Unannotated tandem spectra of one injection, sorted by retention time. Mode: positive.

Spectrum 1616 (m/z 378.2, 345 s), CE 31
(360.9,1000)
(216.9,209)
(289.0,200)
(145.1,162)
(181.0,142)
(224.7,141)
(216.2,75)
(189.3,68)
(225.4,65)
(346.4,65)

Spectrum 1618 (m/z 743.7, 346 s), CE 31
(725.2,1000)
(743.3,285)
(726.1,261)
(671.8,221)
(570.2,155)
(711.3,147)
(362.5,146)
(674.4,135)
(712.4,130)
(682.7,117)

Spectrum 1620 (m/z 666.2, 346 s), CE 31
(633.7,1000)
(609.6,628)
(648.7,552)
(634.6,332)
(329.4,332)
(593.2,324)
(491.4,297)
(650.6,294)
(605.7,292)
(637.3,269)

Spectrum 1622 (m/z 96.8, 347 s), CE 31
(69.1,1000)
(55.0,537)
(78.9,153)

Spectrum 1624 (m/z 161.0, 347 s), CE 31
(129.0,1000)
(128.3,83)
(143.1,43)
(117.1,39)
(142.1,19)
(144.1,14)
(133.2,12)
(114.1,10)

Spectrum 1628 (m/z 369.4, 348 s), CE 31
(243.3,1000)
(161.1,818)
(203.2,599)
(135.1,584)
(233.2,579)
(147.1,578)
(259.2,570)
(287.3,553)
(189.2,553)
(257.2,524)

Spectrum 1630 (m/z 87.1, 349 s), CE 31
(55.2,1000)
(69.1,533)
(57.2,100)
(87.2,21)
(59.2,18)

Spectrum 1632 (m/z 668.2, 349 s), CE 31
(370.4,1000)
(369.3,704)
(649.8,223)
(288.8,99)
(290.0,94)
(650.5,89)
(360.8,66)
(648.9,61)
(432.9,44)
(505.8,42)

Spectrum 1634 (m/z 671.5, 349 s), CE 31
(303.2,1000)
(369.3,66)
(653.0,29)
(493.3,22)
(304.2,15)
(562.3,15)
(659.6,13)
(639.3,13)
(658.3,12)

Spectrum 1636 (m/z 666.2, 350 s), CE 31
(633.3,1000)
(635.2,595)
(647.3,576)
(605.0,435)
(609.2,408)
(634.0,357)
(637.0,273)
(648.7,251)
(416.1,231)
(553.6,222)

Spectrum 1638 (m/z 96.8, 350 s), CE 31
(69.1,1000)
(79.2,668)
(55.1,426)
(68.1,161)

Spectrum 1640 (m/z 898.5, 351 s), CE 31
(881.6,1000)
(879.4,794)
(880.4,392)
(600.8,369)
(601.6,357)
(599.4,353)
(865.3,299)
(641.4,271)
(578.6,267)
(833.4,265)

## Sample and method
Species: Rattus norvegicus
MS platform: Thermo Q Exactive Orbitrap
Method: positive mode, reversed phase C18-PFP
Material: brain tissue
This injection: chromatography: Reversed phase; ACE Excel 2 C18-PFP (100 x 2.1mm, 2um)
Study: Cocaine administration and withdrawal
Accession: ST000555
